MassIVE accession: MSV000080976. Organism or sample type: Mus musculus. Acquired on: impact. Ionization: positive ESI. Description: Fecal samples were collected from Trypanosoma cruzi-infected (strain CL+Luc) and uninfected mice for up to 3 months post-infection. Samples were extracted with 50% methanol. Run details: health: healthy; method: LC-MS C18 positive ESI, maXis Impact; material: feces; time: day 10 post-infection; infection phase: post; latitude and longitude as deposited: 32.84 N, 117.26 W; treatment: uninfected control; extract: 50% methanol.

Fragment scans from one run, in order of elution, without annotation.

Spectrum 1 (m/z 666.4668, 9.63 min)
99.086 [30]
115.080 [41]
117.095 [63]
133.090 [45]
157.125 [31]
175.137 [45]
233.177 [32]
349.184 [41]
389.249 [89]
418.258 [49]
447.291 [99]
476.302 [30]
505.334 [64]
563.375 [57]
621.414 [43]
639.390 [32]
644.100 [54]
644.432 [47]
644.763 [33]
663.434 [100]
663.767 [96]
664.099 [55]

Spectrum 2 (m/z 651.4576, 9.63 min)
87.049 [35]
117.095 [63]
133.089 [38]
175.135 [36]
313.201 [31]
363.202 [30]
367.224 [28]
371.240 [30]
389.252 [45]
425.263 [28]
447.294 [57]
454.287 [30]
505.338 [37]
512.328 [34]
648.438 [56]
648.692 [87]
648.757 [89]
648.939 [58]
649.092 [100]
649.427 [91]
649.763 [50]
649.918 [69]

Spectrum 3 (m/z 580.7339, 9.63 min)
99.085 [26]
108.090 [30]
117.096 [100]
133.090 [46]
157.125 [21]
175.130 [23]
233.178 [44]
347.205 [28]
361.222 [28]
389.253 [28]
429.289 [35]
447.294 [69]
463.276 [21]
487.330 [32]
505.333 [62]
549.363 [25]
554.367 [28]
563.375 [44]

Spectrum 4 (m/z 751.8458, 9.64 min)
99.085 [33]
108.089 [68]
115.078 [43]
117.095 [100]
133.090 [33]
137.112 [35]
157.126 [51]
175.136 [70]
233.177 [51]
313.199 [27]
371.243 [49]
389.249 [32]
447.292 [46]
505.332 [37]
563.376 [35]
621.419 [41]
679.464 [32]
697.452 [58]
697.787 [46]
736.828 [40]
737.162 [28]
737.501 [40]

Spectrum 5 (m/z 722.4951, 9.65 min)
87.049 [37]
89.064 [43]
99.084 [68]
115.082 [39]
117.095 [100]
133.090 [76]
157.125 [68]
175.137 [69]
177.115 [36]
233.177 [29]
419.257 [28]
463.292 [29]
667.438 [35]
667.797 [35]
668.114 [72]
668.440 [74]
668.771 [32]
719.472 [54]
719.718 [28]
719.791 [28]
720.120 [35]
720.479 [31]

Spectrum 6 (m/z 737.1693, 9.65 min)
99.085 [63]
115.080 [41]
117.095 [100]
133.090 [47]
157.128 [45]
175.137 [87]
177.117 [33]
233.176 [42]
389.251 [31]
409.276 [27]
432.270 [29]
447.293 [49]
454.286 [31]
682.466 [36]
682.789 [63]
683.107 [44]
683.445 [48]
696.471 [27]
707.468 [28]
722.141 [32]
722.484 [33]
735.499 [61]

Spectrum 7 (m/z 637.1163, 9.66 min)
99.084 [20]
117.096 [52]
133.090 [40]
157.126 [23]
175.136 [39]
177.114 [23]
233.178 [23]
313.199 [20]
389.254 [46]
403.254 [21]
432.274 [31]
447.292 [44]
461.292 [24]
490.318 [28]
505.336 [42]
519.336 [29]
621.417 [21]
634.081 [100]
634.417 [78]
634.748 [57]
635.087 [38]
635.415 [31]

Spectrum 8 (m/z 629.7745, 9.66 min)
87.048 [16]
89.066 [11]
99.086 [13]
108.091 [19]
115.080 [21]
117.095 [35]
133.090 [16]
137.111 [12]
157.126 [13]
175.137 [22]
233.177 [12]
377.213 [14]
389.253 [19]
447.292 [19]
493.301 [13]
505.334 [14]
551.342 [16]
609.384 [12]
626.674 [20]
626.920 [14]
627.910 [87]
628.159 [100]

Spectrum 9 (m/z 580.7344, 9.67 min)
87.048 [56]
117.095 [100]
164.921 [49]
389.257 [72]
405.248 [56]
409.763 [43]
505.330 [66]
506.328 [49]
577.398 [45]
577.817 [44]

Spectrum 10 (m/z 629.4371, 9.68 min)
87.050 [26]
99.085 [17]
108.090 [27]
117.096 [48]
133.089 [21]
137.111 [16]
157.125 [28]
175.136 [36]
233.176 [23]
377.213 [18]
381.236 [16]
389.251 [27]
391.228 [23]
447.294 [32]
505.336 [37]
551.341 [20]
563.372 [20]
621.421 [15]
626.421 [23]
626.672 [39]
626.925 [35]
627.910 [100]

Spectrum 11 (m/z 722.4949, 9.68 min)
87.049 [31]
89.064 [30]
99.085 [40]
115.080 [37]
117.095 [100]
133.090 [60]
157.128 [56]
175.136 [58]
233.178 [27]
447.289 [25]
505.334 [37]
563.377 [29]
667.460 [36]
668.109 [57]
668.438 [67]
668.775 [45]
669.110 [24]
697.440 [22]
707.472 [23]
720.444 [23]
720.472 [24]
720.766 [26]

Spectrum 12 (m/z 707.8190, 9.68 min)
87.049 [30]
99.084 [46]
115.080 [56]
117.094 [100]
133.089 [54]
157.126 [39]
173.099 [22]
175.137 [61]
177.116 [24]
233.177 [44]
405.249 [23]
447.294 [27]
453.293 [25]
461.293 [28]
593.385 [23]
621.414 [22]
653.426 [54]
653.766 [43]
659.100 [25]
704.780 [45]
705.119 [27]
705.452 [33]

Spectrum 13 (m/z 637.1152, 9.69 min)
117.095 [85]
175.137 [66]
186.129 [43]
374.231 [63]
377.217 [49]
389.254 [100]
403.248 [55]
409.270 [41]
432.273 [48]
435.257 [43]
438.290 [55]
447.294 [91]
461.294 [42]
490.315 [49]
505.335 [65]
548.352 [43]
563.378 [42]
634.087 [56]
634.413 [64]
634.749 [60]
635.081 [47]
635.413 [63]

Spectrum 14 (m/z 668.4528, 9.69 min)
89.063 [33]
99.085 [41]
108.091 [37]
115.081 [62]
117.094 [96]
157.109 [39]
175.136 [55]
186.129 [33]
233.177 [36]
389.249 [76]
447.291 [97]
468.294 [39]
476.297 [45]
505.333 [48]
563.376 [36]
614.748 [40]
615.078 [41]
644.093 [97]
644.434 [100]
665.441 [32]
666.204 [34]
666.451 [40]

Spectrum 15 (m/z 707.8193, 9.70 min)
81.036 [27]
87.049 [46]
89.065 [36]
99.085 [43]
108.090 [42]
115.079 [61]
117.096 [100]
133.090 [50]
157.125 [40]
175.136 [71]
177.117 [28]
233.180 [39]
389.258 [27]
403.251 [31]
447.295 [36]
477.302 [28]
505.332 [29]
519.337 [27]
651.433 [27]
653.428 [44]
653.767 [27]
654.091 [32]

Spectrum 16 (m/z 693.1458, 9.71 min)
87.050 [34]
89.064 [42]
99.085 [41]
108.091 [42]
115.080 [50]
117.095 [100]
133.088 [49]
157.127 [36]
175.135 [63]
177.115 [40]
233.177 [43]
361.220 [31]
377.216 [29]
389.249 [32]
447.292 [42]
449.272 [27]
505.340 [31]
690.114 [30]
690.469 [51]
690.788 [28]
690.971 [29]
691.472 [64]

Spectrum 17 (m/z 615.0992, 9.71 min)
81.036 [33]
87.049 [45]
99.085 [41]
108.091 [36]
115.079 [57]
117.095 [100]
133.090 [35]
137.112 [35]
157.126 [60]
175.137 [77]
275.150 [33]
333.189 [36]
389.253 [74]
391.232 [56]
429.286 [37]
447.293 [75]
449.274 [50]
463.285 [39]
505.334 [67]
507.316 [51]
563.379 [43]
565.357 [50]

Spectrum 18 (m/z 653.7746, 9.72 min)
87.048 [33]
117.095 [79]
157.110 [32]
157.126 [47]
175.138 [60]
313.203 [46]
347.171 [31]
363.203 [44]
371.240 [36]
389.250 [77]
396.244 [43]
409.270 [37]
425.265 [31]
438.299 [34]
447.294 [69]
505.335 [62]
563.373 [47]
621.420 [59]
629.426 [100]
629.753 [87]
630.095 [33]
650.420 [48]

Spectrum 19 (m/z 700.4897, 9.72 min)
87.049 [15]
89.065 [15]
115.080 [21]
117.095 [33]
133.090 [26]
157.127 [16]
175.137 [26]
233.178 [14]
389.247 [15]
447.284 [15]
644.100 [39]
644.431 [62]
644.766 [27]
645.097 [22]
678.128 [15]
678.449 [15]
697.453 [100]
697.703 [25]
697.789 [79]
697.961 [15]
698.124 [51]
698.455 [39]

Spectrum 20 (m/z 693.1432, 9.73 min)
87.049 [62]
89.065 [30]
99.085 [60]
115.080 [33]
117.095 [100]
133.090 [41]
157.126 [38]
175.136 [82]
177.117 [37]
233.177 [38]
389.248 [36]
393.214 [24]
410.261 [24]
417.268 [28]
447.296 [34]
567.342 [26]
638.754 [41]
639.092 [31]
690.115 [30]
690.442 [34]
690.476 [35]
691.466 [54]

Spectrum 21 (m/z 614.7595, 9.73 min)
81.037 [28]
87.050 [60]
99.083 [46]
108.090 [62]
115.079 [42]
117.095 [85]
157.109 [39]
157.126 [50]
175.137 [74]
233.178 [49]
313.201 [33]
333.191 [34]
389.253 [100]
391.233 [55]
405.250 [41]
429.283 [27]
447.293 [97]
448.299 [30]
504.330 [30]
505.335 [53]
507.325 [32]
563.375 [38]

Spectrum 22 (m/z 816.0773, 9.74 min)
108.090 [21]
117.095 [49]
157.125 [23]
175.137 [43]
186.128 [28]
389.253 [31]
447.294 [48]
505.336 [39]
563.381 [35]
621.422 [31]
622.423 [17]
679.460 [29]
737.501 [26]
764.193 [35]
764.523 [39]
764.867 [30]
795.544 [20]
812.889 [40]
813.228 [70]
813.561 [54]
813.896 [36]
814.555 [100]

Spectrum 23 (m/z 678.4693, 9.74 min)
89.065 [14]
99.086 [25]
115.079 [23]
117.095 [39]
133.090 [23]
157.125 [23]
175.136 [26]
233.178 [21]
388.246 [15]
435.258 [14]
447.295 [18]
449.273 [15]
463.291 [17]
505.340 [15]
535.345 [14]
563.378 [14]
675.439 [78]
675.691 [89]
675.940 [100]
676.190 [46]
676.442 [39]
676.699 [15]

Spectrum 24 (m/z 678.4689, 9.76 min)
87.049 [31]
89.064 [33]
99.085 [26]
108.091 [19]
115.079 [39]
117.096 [67]
157.125 [23]
175.136 [40]
177.117 [20]
233.178 [21]
389.252 [22]
447.296 [21]
449.269 [18]
463.293 [21]
563.371 [23]
637.420 [18]
675.438 [98]
675.689 [100]
675.769 [20]
675.942 [94]
676.191 [37]
676.440 [37]

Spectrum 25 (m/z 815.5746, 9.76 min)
117.095 [1]
157.107 [1]
175.136 [1]
186.129 [1]
389.253 [1]
447.293 [2]
505.335 [2]
563.382 [1]
621.419 [1]
679.460 [1]
737.507 [1]
756.170 [2]
756.507 [2]
756.836 [1]
757.170 [1]
764.195 [1]
764.526 [1]
812.896 [2]
813.226 [3]
813.560 [2]
813.896 [1]
815.562 [100]

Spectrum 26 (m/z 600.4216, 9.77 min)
87.048 [55]
99.085 [30]
108.090 [59]
115.079 [32]
117.095 [97]
133.090 [24]
137.111 [37]
157.127 [46]
175.136 [66]
233.177 [35]
313.201 [26]
331.211 [38]
347.206 [49]
389.252 [69]
405.246 [85]
419.264 [31]
429.286 [24]
447.297 [100]
448.300 [24]
463.287 [25]
505.341 [56]
563.371 [38]

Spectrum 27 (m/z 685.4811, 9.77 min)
117.096 [82]
133.089 [44]
157.126 [45]
175.137 [70]
233.180 [34]
349.186 [46]
389.250 [59]
418.257 [41]
447.290 [72]
476.296 [49]
505.323 [50]
534.339 [35]
563.368 [43]
621.416 [34]
629.420 [35]
629.757 [41]
663.452 [38]
682.427 [45]
682.780 [82]
683.116 [100]
683.448 [69]
683.782 [56]

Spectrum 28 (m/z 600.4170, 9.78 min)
81.036 [28]
87.049 [71]
89.064 [33]
99.085 [34]
108.090 [53]
115.080 [47]
117.096 [95]
157.127 [60]
175.136 [48]
233.178 [33]
289.167 [24]
331.214 [46]
347.205 [33]
371.241 [30]
389.254 [94]
405.248 [68]
447.295 [100]
448.294 [22]
463.291 [31]
505.335 [55]
506.340 [29]
563.369 [69]

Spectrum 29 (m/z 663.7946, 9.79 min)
87.049 [49]
99.085 [25]
108.090 [44]
115.080 [39]
117.094 [100]
133.090 [28]
157.126 [42]
166.134 [26]
175.137 [75]
233.177 [39]
313.200 [29]
361.222 [31]
377.212 [25]
389.256 [41]
447.293 [31]
463.289 [26]
505.343 [34]
507.313 [27]
535.338 [23]
537.326 [27]
595.372 [26]
644.768 [23]

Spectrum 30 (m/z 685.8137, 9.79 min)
117.095 [70]
133.090 [36]
175.136 [42]
349.186 [45]
380.248 [33]
389.242 [73]
407.227 [42]
418.258 [50]
447.289 [100]
476.296 [34]
505.327 [60]
563.372 [54]
621.413 [47]
639.390 [34]
663.446 [65]
663.780 [57]
664.114 [41]
682.436 [32]
682.770 [37]
683.116 [55]
683.449 [54]
683.783 [49]

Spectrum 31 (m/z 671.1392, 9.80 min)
115.079 [42]
117.095 [52]
133.090 [38]
157.124 [38]
175.137 [59]
363.200 [28]
389.253 [45]
396.243 [42]
409.269 [39]
425.266 [34]
447.295 [53]
454.288 [38]
483.306 [29]
505.338 [43]
512.328 [27]
615.083 [34]
653.412 [27]
668.104 [100]
668.436 [81]
668.776 [79]
669.109 [50]
669.455 [36]

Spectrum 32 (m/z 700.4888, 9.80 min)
99.084 [23]
117.095 [47]
175.138 [31]
389.253 [33]
393.210 [30]
440.272 [25]
447.291 [35]
469.289 [27]
505.334 [29]
563.379 [26]
678.122 [91]
678.454 [100]
678.789 [60]
679.126 [40]
679.462 [25]
696.779 [26]
697.115 [50]
697.455 [67]
697.798 [35]
698.120 [33]
698.452 [40]
698.789 [24]

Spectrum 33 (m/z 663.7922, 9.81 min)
87.049 [70]
99.085 [51]
108.090 [36]
115.079 [64]
117.096 [99]
133.090 [47]
151.088 [34]
157.127 [59]
175.137 [100]
233.179 [37]
305.159 [33]
319.177 [31]
363.200 [32]
377.221 [31]
389.251 [50]
421.242 [36]
447.296 [74]
505.331 [43]
563.376 [31]
621.420 [37]
653.412 [34]
661.446 [40]

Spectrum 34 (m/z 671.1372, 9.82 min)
115.080 [45]
117.095 [100]
175.137 [63]
233.177 [39]
313.200 [47]
363.203 [51]
367.222 [41]
389.254 [73]
421.247 [46]
425.264 [52]
438.292 [38]
447.294 [81]
454.285 [51]
483.306 [48]
505.336 [55]
512.326 [49]
563.374 [44]
621.422 [46]
668.108 [61]
668.439 [83]
668.776 [58]
669.457 [38]

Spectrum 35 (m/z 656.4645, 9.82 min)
87.048 [12]
99.085 [13]
115.079 [11]
117.095 [33]
133.090 [17]
157.124 [13]
175.138 [18]
233.178 [17]
389.255 [14]
432.269 [12]
447.293 [19]
461.295 [14]
490.313 [11]
505.336 [13]
653.428 [100]
653.677 [91]
653.767 [39]
653.928 [55]
654.101 [40]
654.180 [31]
654.433 [30]
654.766 [12]

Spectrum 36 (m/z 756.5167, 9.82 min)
99.085 [42]
115.079 [40]
117.095 [96]
175.137 [55]
186.128 [47]
380.250 [76]
389.252 [45]
409.268 [98]
438.289 [94]
438.792 [52]
447.294 [64]
467.312 [100]
467.813 [70]
496.330 [74]
496.834 [50]
505.336 [52]
525.356 [63]
525.856 [54]
554.375 [45]
563.380 [39]
583.391 [46]
679.457 [41]

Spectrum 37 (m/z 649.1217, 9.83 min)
87.051 [44]
89.065 [28]
99.086 [40]
108.090 [37]
115.079 [33]
117.095 [100]
133.090 [43]
137.113 [30]
157.127 [73]
175.136 [77]
233.177 [40]
313.198 [28]
377.215 [28]
389.250 [39]
405.249 [28]
447.295 [56]
493.302 [28]
505.335 [42]
551.343 [35]
563.378 [41]
593.388 [28]
647.439 [38]

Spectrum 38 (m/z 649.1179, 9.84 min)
87.050 [68]
99.085 [43]
108.091 [56]
115.080 [68]
117.095 [100]
133.091 [82]
137.110 [35]
157.126 [40]
175.136 [85]
233.177 [70]
331.212 [31]
377.219 [39]
389.255 [50]
391.231 [35]
435.257 [44]
447.293 [56]
493.302 [35]
505.334 [61]
551.340 [33]
563.378 [61]
621.420 [29]
647.448 [48]

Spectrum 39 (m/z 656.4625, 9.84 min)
117.095 [59]
133.090 [31]
175.137 [50]
313.204 [26]
377.216 [28]
389.253 [42]
403.254 [29]
409.264 [25]
432.275 [39]
438.290 [26]
447.293 [53]
461.295 [32]
490.315 [45]
490.815 [28]
505.336 [35]
653.430 [100]
653.680 [77]
653.764 [44]
653.927 [70]
654.096 [42]
654.177 [43]
654.433 [48]

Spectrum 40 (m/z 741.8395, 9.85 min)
87.047 [1]
99.084 [2]
108.091 [1]
115.080 [1]
117.095 [3]
133.091 [1]
157.126 [1]
175.136 [3]
177.117 [1]
233.178 [1]
403.246 [1]
447.284 [1]
505.331 [1]
681.438 [1]
687.454 [2]
687.785 [2]
688.123 [1]
727.149 [1]
738.159 [1]
739.252 [1]
739.488 [1]
741.830 [100]

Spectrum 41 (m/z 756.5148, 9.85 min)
117.095 [7]
175.138 [4]
351.231 [3]
380.250 [5]
389.252 [3]
409.268 [5]
409.770 [3]
438.289 [8]
438.792 [3]
447.295 [5]
467.312 [7]
467.811 [4]
496.330 [7]
496.835 [3]
505.338 [3]
525.350 [5]
525.855 [3]
554.373 [4]
583.897 [3]
679.461 [3]
737.504 [4]
756.505 [100]

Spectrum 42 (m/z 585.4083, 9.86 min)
87.048 [43]
89.063 [28]
108.091 [67]
115.081 [35]
117.093 [100]
157.127 [37]
166.132 [26]
175.137 [84]
233.179 [53]
303.186 [26]
375.238 [28]
389.250 [68]
431.781 [26]
433.282 [38]
447.297 [66]
448.296 [26]
460.303 [29]
505.329 [40]
535.349 [33]
563.375 [43]
583.385 [50]
583.884 [53]

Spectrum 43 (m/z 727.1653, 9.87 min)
87.048 [1]
89.065 [1]
99.085 [1]
115.080 [1]
117.095 [2]
133.090 [2]
157.126 [1]
175.139 [1]
446.288 [1]
519.331 [1]
672.777 [2]
673.111 [2]
673.444 [1]
678.116 [1]
678.456 [1]
685.212 [1]
711.448 [1]
724.138 [1]
724.480 [1]
724.804 [1]
725.466 [1]
727.155 [100]

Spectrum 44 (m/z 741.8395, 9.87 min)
87.049 [1]
99.085 [1]
115.079 [2]
117.095 [3]
133.090 [1]
157.125 [2]
175.137 [2]
233.180 [1]
433.280 [1]
447.280 [1]
491.306 [1]
505.336 [1]
679.463 [1]
687.452 [2]
687.787 [1]
688.126 [1]
712.134 [1]
726.824 [1]
727.155 [1]
727.487 [1]
739.493 [1]
741.829 [100]

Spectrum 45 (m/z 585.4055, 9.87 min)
87.047 [45]
108.091 [47]
115.081 [54]
117.098 [86]
157.126 [38]
175.136 [46]
233.177 [33]
361.218 [43]
389.254 [83]
431.282 [34]
433.281 [59]
447.294 [100]
448.288 [37]
467.307 [44]
505.332 [55]
549.356 [45]
563.377 [46]
580.205 [35]
583.383 [39]
583.479 [38]
583.894 [83]

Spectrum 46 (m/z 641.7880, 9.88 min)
87.048 [34]
89.065 [34]
117.095 [92]
133.090 [38]
175.138 [71]
331.211 [34]
333.192 [45]
381.237 [46]
389.254 [87]
391.234 [44]
409.268 [41]
410.261 [54]
439.280 [67]
447.295 [100]
468.303 [64]
468.806 [35]
505.336 [48]
563.379 [52]
638.750 [58]
639.089 [63]
639.423 [63]
639.761 [34]

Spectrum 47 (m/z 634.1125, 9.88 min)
87.049 [18]
99.085 [17]
108.090 [20]
115.080 [17]
117.095 [36]
133.089 [10]
157.125 [14]
166.133 [10]
175.137 [33]
233.178 [14]
389.256 [20]
391.232 [18]
447.297 [22]
505.337 [19]
563.381 [14]
565.354 [12]
621.422 [14]
631.413 [68]
631.664 [100]
631.913 [76]
632.164 [28]
632.420 [24]

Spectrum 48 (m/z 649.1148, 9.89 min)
87.049 [48]
99.086 [49]
108.091 [38]
115.079 [37]
117.095 [88]
157.127 [49]
175.136 [72]
313.202 [37]
377.218 [42]
380.250 [44]
381.237 [36]
389.253 [94]
391.233 [45]
409.271 [38]
439.279 [37]
447.293 [100]
468.301 [41]
505.335 [78]
526.341 [41]
563.380 [61]
621.417 [57]
647.446 [41]

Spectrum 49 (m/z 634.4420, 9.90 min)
87.048 [22]
99.085 [15]
108.090 [19]
115.081 [20]
117.095 [37]
157.126 [25]
175.137 [34]
233.178 [17]
313.203 [14]
389.254 [27]
391.231 [24]
405.246 [13]
447.295 [35]
449.271 [17]
505.331 [20]
563.380 [21]
621.420 [17]
631.412 [100]
631.664 [94]
631.914 [82]
632.165 [45]
632.416 [24]

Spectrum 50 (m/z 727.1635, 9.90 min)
87.049 [1]
99.085 [1]
115.080 [1]
117.094 [1]
133.090 [1]
157.127 [1]
175.136 [1]
177.118 [1]
233.178 [1]
437.234 [1]
447.287 [1]
563.377 [1]
611.371 [1]
672.781 [1]
673.108 [1]
673.436 [1]
679.464 [1]
712.141 [1]
712.476 [1]
723.486 [1]
725.459 [1]
727.154 [100]

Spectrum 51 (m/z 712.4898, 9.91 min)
87.048 [37]
99.085 [58]
115.080 [53]
117.095 [100]
133.091 [54]
157.126 [45]
175.138 [77]
177.116 [32]
233.178 [39]
391.234 [31]
419.264 [31]
447.292 [40]
468.301 [40]
505.333 [34]
593.384 [32]
658.098 [47]
658.435 [58]
658.769 [34]
663.445 [31]
709.466 [37]
710.477 [46]
710.986 [33]

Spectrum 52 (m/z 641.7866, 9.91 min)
117.095 [88]
175.137 [65]
186.128 [44]
351.228 [40]
371.241 [35]
380.250 [44]
381.238 [34]
389.252 [75]
391.232 [42]
409.269 [49]
410.260 [58]
438.292 [63]
439.281 [63]
447.294 [100]
467.309 [41]
468.305 [58]
497.319 [49]
505.333 [61]
526.349 [46]
555.362 [35]
621.421 [45]
623.399 [36]

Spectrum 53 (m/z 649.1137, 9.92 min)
99.084 [1]
115.079 [1]
117.095 [2]
157.126 [1]
175.136 [1]
177.117 [1]
233.179 [1]
313.202 [1]
331.213 [1]
381.242 [1]
389.252 [2]
409.268 [1]
438.291 [1]
439.281 [1]
447.296 [2]
449.277 [1]
505.337 [1]
563.378 [1]
621.422 [1]
623.406 [1]
647.452 [1]
649.105 [100]

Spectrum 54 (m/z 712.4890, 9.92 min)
87.049 [1]
99.085 [1]
108.091 [1]
115.080 [1]
117.096 [2]
133.092 [1]
157.127 [1]
175.136 [2]
177.115 [1]
313.201 [1]
389.246 [1]
447.291 [1]
460.293 [1]
563.371 [1]
621.413 [1]
658.095 [1]
658.437 [1]
658.774 [1]
709.471 [1]
710.481 [1]
710.978 [1]
712.479 [100]

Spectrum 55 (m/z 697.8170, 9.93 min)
87.048 [28]
99.084 [19]
115.079 [24]
117.096 [39]
133.087 [22]
157.126 [27]
175.137 [22]
233.176 [19]
361.223 [16]
389.252 [18]
405.251 [20]
424.274 [16]
446.291 [20]
447.293 [20]
644.103 [18]
694.979 [17]
695.133 [18]
695.228 [23]
695.464 [56]
695.729 [32]
695.972 [63]
696.222 [100]

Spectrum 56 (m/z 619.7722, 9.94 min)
87.049 [50]
99.086 [44]
108.091 [78]
115.080 [44]
117.095 [96]
137.111 [49]
157.127 [90]
175.136 [89]
186.128 [33]
233.179 [40]
331.215 [44]
347.205 [52]
389.254 [79]
405.250 [57]
429.282 [35]
447.294 [100]
463.288 [48]
505.339 [55]
521.328 [35]
540.007 [51]
563.378 [55]
616.649 [33]

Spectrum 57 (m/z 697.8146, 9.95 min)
87.050 [45]
99.084 [28]
108.090 [26]
115.081 [40]
117.095 [81]
133.089 [44]
157.126 [33]
175.137 [61]
233.179 [36]
417.267 [25]
447.293 [23]
449.275 [23]
477.305 [24]
505.333 [28]
563.385 [23]
623.394 [22]
643.427 [26]
695.227 [28]
695.465 [54]
695.727 [38]
695.971 [95]
696.223 [100]

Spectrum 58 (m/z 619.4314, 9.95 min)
87.049 [53]
99.085 [33]
108.091 [59]
115.079 [34]
117.095 [100]
157.126 [29]
175.137 [43]
233.178 [32]
331.209 [33]
347.210 [24]
389.253 [57]
405.247 [40]
419.264 [27]
424.279 [28]
429.283 [25]
447.294 [83]
463.291 [36]
505.332 [55]
521.330 [28]
540.005 [49]
563.371 [50]
616.902 [27]

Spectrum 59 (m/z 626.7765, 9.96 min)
117.096 [89]
175.135 [49]
233.177 [35]
351.229 [37]
359.225 [34]
371.242 [33]
380.250 [64]
388.248 [57]
389.253 [70]
405.249 [54]
409.270 [42]
417.266 [58]
438.287 [51]
446.290 [60]
447.293 [100]
463.286 [38]
467.310 [42]
475.309 [49]
504.329 [42]
505.333 [48]
533.353 [33]
563.377 [44]

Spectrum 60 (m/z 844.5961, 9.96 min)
99.085 [1]
117.095 [1]
175.137 [1]
389.255 [1]
447.295 [1]
505.338 [1]
563.380 [1]
621.417 [1]
679.460 [1]
680.463 [1]
737.501 [1]
790.192 [4]
790.529 [5]
790.861 [3]
791.200 [1]
795.546 [1]
841.585 [4]
841.919 [6]
842.251 [5]
842.579 [4]
842.917 [3]
844.584 [100]
